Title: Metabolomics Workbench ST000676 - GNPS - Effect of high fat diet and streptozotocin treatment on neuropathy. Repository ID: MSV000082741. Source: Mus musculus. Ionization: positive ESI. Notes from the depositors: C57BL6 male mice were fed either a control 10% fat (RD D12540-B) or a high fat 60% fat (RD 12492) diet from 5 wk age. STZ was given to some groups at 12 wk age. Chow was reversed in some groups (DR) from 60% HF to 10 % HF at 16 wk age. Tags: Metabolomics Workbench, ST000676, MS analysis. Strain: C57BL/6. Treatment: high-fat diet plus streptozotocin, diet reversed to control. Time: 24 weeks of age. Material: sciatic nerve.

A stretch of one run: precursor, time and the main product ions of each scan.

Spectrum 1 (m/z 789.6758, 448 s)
Minor	524.3696 / 86.0972 / 184.8560 / 606.5527
Moderate	787.1040 / 124.9994 / 184.9610 / 525.3725
Major	184.0722 / 185.0745

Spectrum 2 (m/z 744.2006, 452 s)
Minor	575.5204 / 406.3003 / 603.5906 / 308.2829 / 606.5573
Moderate	602.5496 / 404.2914 / 339.2875 / 340.2939 / 353.3102 / 354.3131 / 405.3139 / 405.2895
Major	603.5327 / 184.0709

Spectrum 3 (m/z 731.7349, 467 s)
Minor	467.3322 / 265.2529 / 572.5462 / 466.3283
Moderate	463.3015 / 713.5665 / 462.2986 / 308.3018 / 307.2998 / 589.5565 / 294.3151 / 295.3182 / 729.2437
Major	339.2885 / 340.2923 / 392.2917 / 590.5574 / 393.2954

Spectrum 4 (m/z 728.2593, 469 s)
Minor	308.2892 / 710.5936 / 710.6162
Moderate	710.5442 / 292.2960 / 337.2746 / 462.2871
Major	339.2884 / 390.2789 / 587.5348

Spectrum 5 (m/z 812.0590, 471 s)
Minor	794.6722 / 615.6274 / 184.0717 / 612.6076 / 282.2781
Moderate	264.2681 / 613.6110 / 265.2718 / 630.6186 / 649.6312
Major	793.6736 / 631.6219

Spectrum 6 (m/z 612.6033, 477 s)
Moderate	264.2679 / 595.5279
Major	577.5193 / 339.2899 / 313.2746

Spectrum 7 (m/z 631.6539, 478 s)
Minor	262.2534 / 629.6111 / 263.2552
Moderate	282.2786 / 601.6108 / 283.2838 / 252.2666 / 253.2708
Major	264.2685 / 265.2711 / 613.6074

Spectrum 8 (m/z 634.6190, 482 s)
Minor	250.2579 / 632.6074 / 632.5644
Moderate	252.2683 / 282.2757 / 370.3663
Major	616.5980 / 264.2663 / 604.6005

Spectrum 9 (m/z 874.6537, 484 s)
Moderate	184.0730
Major	689.6447 / 816.6502 / 874.6609

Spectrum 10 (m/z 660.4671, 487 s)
Minor	264.2758
Moderate	630.6348 / 290.2873 / 83.0852 / 278.2814 / 278.2955 / 264.2604
Major	642.6146 / 262.2488 / 630.6014 / 276.2743 / 642.6422

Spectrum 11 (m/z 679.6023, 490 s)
Minor	602.5267
Moderate	662.5324 / 59.0635 / 263.2368 / 662.5712 / 573.4698 / 573.5050 / 380.2807 / 276.2698 / 409.3367 / 662.4880 / 643.5889
Major	574.4911 / 408.3201 / 382.3032 / 407.3220 / 381.2982 / 661.6404

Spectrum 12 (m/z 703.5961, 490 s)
Moderate	314.2711 / 311.2540 / 562.5125 / 364.2546 / 59.0645 / 364.2701 / 420.2453 / 391.2707 / 390.2747 / 685.5167 / 314.2930 / 81.0700
Major	184.0718 / 340.2952 / 339.2905 / 365.2638 / 313.2723 / 562.5440

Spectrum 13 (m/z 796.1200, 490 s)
Major	264.2657 / 655.6019 / 655.5595 / 633.6165 / 407.3560 / 780.6671 / 421.3774

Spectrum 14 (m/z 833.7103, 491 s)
Minor	671.6693 / 670.6608 / 653.6508 / 815.7163 / 775.6486 / 831.0241 / 775.6021
Moderate	816.6823 / 184.0721 / 654.6391 / 636.6276
Major	833.7047

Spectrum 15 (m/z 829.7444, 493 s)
Minor	252.2686 / 810.6809 / 618.6166 / 385.3874
Moderate	648.6295 / 264.2687 / 630.6190 / 619.6221 / 667.6431 / 265.2722 / 633.6373
Major	811.6840 / 649.6312 / 631.6211

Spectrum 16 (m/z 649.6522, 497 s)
Minor	630.6153 / 385.3881 / 384.3832 / 647.5656
Moderate	619.6207 / 252.2691 / 253.2732 / 282.2789 / 283.2837
Major	631.6223 / 264.2691 / 265.2733

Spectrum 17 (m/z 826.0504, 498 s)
Minor	663.6444 / 644.6299 / 642.6074 / 664.6479 / 646.6637 / 685.6190 / 630.6219
Moderate	627.6292 / 262.2528 / 263.2548 / 766.6130
Major	807.6903 / 645.6320

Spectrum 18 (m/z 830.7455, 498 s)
Minor	648.6277 / 630.6178 / 620.6223 / 634.6359 / 811.6852 / 813.6994 / 266.2747
Moderate	668.6534 / 184.0726 / 649.6294 / 631.6170 / 264.2677 / 265.2709
Major	812.6870 / 650.6366 / 632.6240

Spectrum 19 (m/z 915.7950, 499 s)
Minor	828.6988 / 813.6996 / 868.6908 / 184.0695 / 812.7025 / 795.7195 / 856.5986 / 264.2712 / 842.6176 / 794.7010 / 648.6320 / 810.6517
Moderate	795.6854 / 632.6343 / 810.6860 / 794.6736
Major	915.7855 / 857.6827

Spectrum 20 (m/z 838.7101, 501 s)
Minor	655.6180
Moderate	640.6381 / 264.2679 / 676.6571 / 292.2994 / 779.6116
Major	820.7021 / 838.7007 / 658.6493

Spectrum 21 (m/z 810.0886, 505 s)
Moderate	184.0721 / 632.6563 / 612.6234 / 791.7144 / 648.6385 / 292.3047 / 264.2578 / 389.3189 / 264.2707 / 419.3734
Major	792.6752 / 421.3700 / 630.6154 / 419.3524 / 390.2746 / 669.6384 / 392.2980 / 669.6061

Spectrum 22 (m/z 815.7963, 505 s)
Minor	653.6599 / 634.6403 / 185.0668 / 264.2689 / 633.6351 / 86.0980 / 265.2725 / 614.6221 / 738.6136 / 617.6356
Moderate	813.0991 / 635.6458 / 125.0003 / 184.9629 / 184.8572 / 185.1687
Major	184.0732 / 797.6926

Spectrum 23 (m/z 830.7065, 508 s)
Minor	828.0163 / 632.6321 / 687.6279 / 813.7037 / 795.6886
Moderate	688.6292 / 812.6942
Major	668.6560 / 184.0732 / 689.6362 / 650.6453

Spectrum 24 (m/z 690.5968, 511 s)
Minor	361.2833 / 203.1811 / 311.2561 / 217.1937 / 269.2269 / 339.2865 / 673.4768 / 189.1626 / 231.2151 / 655.4821
Moderate	315.2702 / 369.3354 / 297.2604
Major	673.5789 / 655.5678 / 575.5054 / 341.3039 / 389.3043

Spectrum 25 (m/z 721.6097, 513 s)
Minor	340.3046 / 605.5444 / 605.5756
Moderate	59.0631 / 184.0721 / 606.5885 / 283.2808 / 185.0795
Major	606.5505 / 721.6010

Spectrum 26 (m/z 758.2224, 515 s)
Minor	367.3213 / 221.0802 / 184.0710 / 326.9560 / 503.1368 / 415.0323 / 295.1004 / 147.0606 / 207.0328 / 617.6011 / 578.5676
Moderate	281.0504 / 503.1021 / 341.0205 / 355.0717 / 429.0837 / 339.2896
Major	758.2209

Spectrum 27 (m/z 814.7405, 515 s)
Minor	284.2939 / 368.3879 / 616.6352
Moderate	184.0724 / 796.6944
Major	652.6578 / 634.6472

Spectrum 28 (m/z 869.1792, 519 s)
Minor	146.9822 / 686.5862
Moderate	684.5957 / 807.5808 / 808.5933 / 833.6022 / 683.5986 / 663.6069 / 810.6035 / 687.6172
Major	866.6597 / 844.6739 / 867.6641 / 845.6789 / 184.0726 / 869.1758 / 809.5908 / 685.6060

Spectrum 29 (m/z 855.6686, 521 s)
Minor	845.6877 / 838.7153 / 837.7010 / 713.6406 / 796.5945
Moderate	184.0730 / 807.5865 / 683.5953
Major	844.6774 / 714.6472

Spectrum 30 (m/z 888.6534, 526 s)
Minor	853.7386 / 591.4929 / 828.5695 / 573.4746 / 871.7452 / 689.6698 / 885.8895 / 829.5708 / 709.6835
Moderate	830.7166 / 184.0721 / 787.6539 / 844.6798 / 689.6421 / 829.7232
Major	703.6583 / 830.6611

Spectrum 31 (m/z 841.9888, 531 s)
Minor	184.0727
Moderate	643.6568 / 264.2681 / 265.2713 / 660.6652 / 679.6768
Major	823.7221 / 661.6688

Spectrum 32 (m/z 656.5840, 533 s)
Minor	369.3087 / 355.2855 / 621.6296 / 495.4383 / 439.3654 / 337.0771 / 369.2972 / 639.2850 / 621.5594 / 551.5400
Moderate	467.4026 / 439.3846 / 309.0448 / 411.3578
Major	656.5856 / 383.3158 / 551.5015

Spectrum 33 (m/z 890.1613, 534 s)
Moderate	689.6537 / 573.4868 / 882.6779 / 574.4981 / 690.6508 / 830.6519 / 576.5026 / 704.6864 / 831.7293 / 788.6553 / 184.0756 / 600.4900
Major	870.7005 / 832.6929 / 831.6906 / 690.6268 / 854.7506 / 704.6456

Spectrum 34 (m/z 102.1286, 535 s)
Minor	74.0983 / 84.0798 / 61.0664
Moderate	58.0676
Major	60.0463 / 102.1268 / 60.0830

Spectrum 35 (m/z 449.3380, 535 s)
Minor	86.0991 / 414.3424 / 322.2107
Moderate	321.2097 / 393.3056
Major	449.3367 / 59.0626

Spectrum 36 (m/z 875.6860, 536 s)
Minor	817.6649 / 830.6605 / 817.7120 / 859.7090 / 184.0721
Moderate	689.6426
Major	690.6454

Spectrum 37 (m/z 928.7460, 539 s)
Minor	825.5659
Moderate	868.6079 / 184.0732
Major	870.6949 / 928.7477

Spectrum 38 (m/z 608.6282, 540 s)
Minor	340.3564 / 286.3109 / 606.6896 / 340.3774 / 184.0744 / 240.2687
Moderate	590.6258 / 268.3006
Major	608.6331

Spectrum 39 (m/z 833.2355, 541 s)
Minor	356.0726 / 831.6891 / 355.0625
Moderate	690.6516 / 692.6441 / 689.6485 / 184.0730
Major	691.6474 / 833.2428

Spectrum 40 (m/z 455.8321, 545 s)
Minor	163.0164
Moderate	407.3218
Major	321.2111 / 455.8318

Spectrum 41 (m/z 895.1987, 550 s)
Minor	891.8339
Moderate	689.6426 / 712.6279 / 146.9816 / 690.6439
Major	835.6176 / 711.6253 / 895.1877 / 836.6140

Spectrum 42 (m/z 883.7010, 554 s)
Minor	873.7133
Moderate	835.6212 / 184.0724 / 711.6254
Major	872.7101 / 883.6985

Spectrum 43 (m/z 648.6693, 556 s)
Minor	280.2958 / 284.3005 / 282.2760 / 612.6280 / 646.3923 / 640.5958 / 252.2705 / 382.3947 / 382.4093 / 264.2584
Moderate	266.2882 / 264.2722 / 640.6230 / 630.5974 / 640.6531
Major	648.6693 / 630.6412

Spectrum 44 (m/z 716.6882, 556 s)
Minor	339.2917 / 575.5091 / 639.6181 / 601.5526 / 575.5496 / 184.0757 / 378.2735 / 409.3282 / 601.4862 / 600.4924 / 575.5274
Moderate	59.0626 / 601.5193
Major	716.6909

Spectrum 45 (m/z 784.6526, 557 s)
Minor	337.2463 / 321.2116 / 622.6182 / 696.5955 / 725.4867 / 586.5937 / 601.5162 / 689.6474 / 767.5654
Moderate	590.4548 / 766.6495 / 604.6096 / 766.6792 / 504.3536 / 395.3472 / 264.2676 / 184.0722
Major	784.6446

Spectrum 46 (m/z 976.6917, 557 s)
Minor	711.6294
Moderate	835.6166
Major	976.6926 / 894.6931

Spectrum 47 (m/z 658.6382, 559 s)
Moderate	360.3506
Major	640.6282 / 658.6427

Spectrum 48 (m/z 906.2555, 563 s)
Minor	341.0216 / 281.0505 / 872.7095 / 847.7169 / 221.0837 / 894.6975 / 651.1390 / 415.0387 / 846.6998 / 503.1078 / 847.6339 / 295.1020 / 604.5197 / 870.7548 / 184.0713
Moderate	429.0904 / 355.0686
Major	906.2540

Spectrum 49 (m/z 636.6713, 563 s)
Minor	286.3089 / 618.5754 / 619.6210
Moderate	618.6523 / 268.2992 / 368.3897
Major	636.6639

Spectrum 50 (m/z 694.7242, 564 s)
Minor	676.6597
Moderate	59.0637
Major	579.5341 / 694.7159

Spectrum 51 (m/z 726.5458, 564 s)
Minor	546.5276 / 585.5305 / 337.2727 / 611.5297 / 691.6388 / 452.3749 / 585.5114 / 628.5372 / 425.3682 / 564.5508 / 709.5007 / 585.5723 / 390.2754 / 606.5396
Moderate	339.2883 / 388.2603 / 685.4287
Major	726.5448

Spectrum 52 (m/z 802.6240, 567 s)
Minor	785.6505 / 742.4915 / 392.3918 / 505.4282 / 785.6079 / 219.1717
Moderate	622.6128 / 547.4726 / 784.6594 / 531.4429 / 784.6243
Major	661.6136 / 366.3715 / 687.6309 / 339.2883 / 184.0723 / 640.6272

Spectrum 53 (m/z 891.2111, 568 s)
Moderate	617.5162 / 619.5287 / 601.5172 / 603.5298 / 849.6477 / 874.7308 / 835.6166 / 850.6385 / 577.5085 / 712.6125
Major	886.7263 / 872.7067 / 873.7112 / 891.2049 / 887.7304 / 184.0727 / 575.5002 / 591.4958

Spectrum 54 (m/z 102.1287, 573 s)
Minor	74.0977 / 57.0728
Moderate	58.0672
Major	102.1276 / 60.0469 / 60.0834

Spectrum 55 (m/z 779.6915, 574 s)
Minor	681.5756 / 493.4337 / 388.2856 / 491.3344 / 237.0436 / 762.6741 / 743.6234
Moderate	726.6130 / 59.0617 / 474.3282 / 606.5475 / 762.6346 / 473.3318 / 221.0439 / 638.5520 / 222.0521 / 547.4746
Major	744.6223

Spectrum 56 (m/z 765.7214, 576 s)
Moderate	575.5028 / 604.5380 / 519.4417 / 521.4543
Major	492.4131 / 576.5056 / 494.4272 / 491.4081 / 466.3945 / 550.4891 / 468.4116 / 520.4451 / 522.4595 / 493.4255 / 578.5211 / 548.4730 / 465.3926 / 467.4072

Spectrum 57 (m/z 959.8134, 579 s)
Minor	844.6754
Moderate	184.0730 / 900.7475
Major	872.7094 / 901.7442 / 959.8071

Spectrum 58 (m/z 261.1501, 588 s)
Moderate	159.9987 / 124.1161 / 200.0697 / 139.9999 / 160.0357
Major	98.9764 / 141.0070 / 99.9755

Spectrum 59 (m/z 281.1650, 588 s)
Minor	121.0293 / 205.0880 / 122.0317 / 123.0330 / 93.0342
Moderate	281.1647 / 207.0912 / 206.0876
Major	151.0278 / 150.0261 / 149.0230

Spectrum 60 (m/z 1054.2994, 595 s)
Minor	281.0538 / 503.1167 / 221.0840 / 503.0938 / 341.0217 / 1034.8884 / 635.6019 / 604.5927 / 369.1294 / 577.1113 / 1037.2738 / 1036.9216 / 586.5800
Moderate	1035.9058 / 355.0688 / 1030.8983 / 429.0882
Major	1054.2999
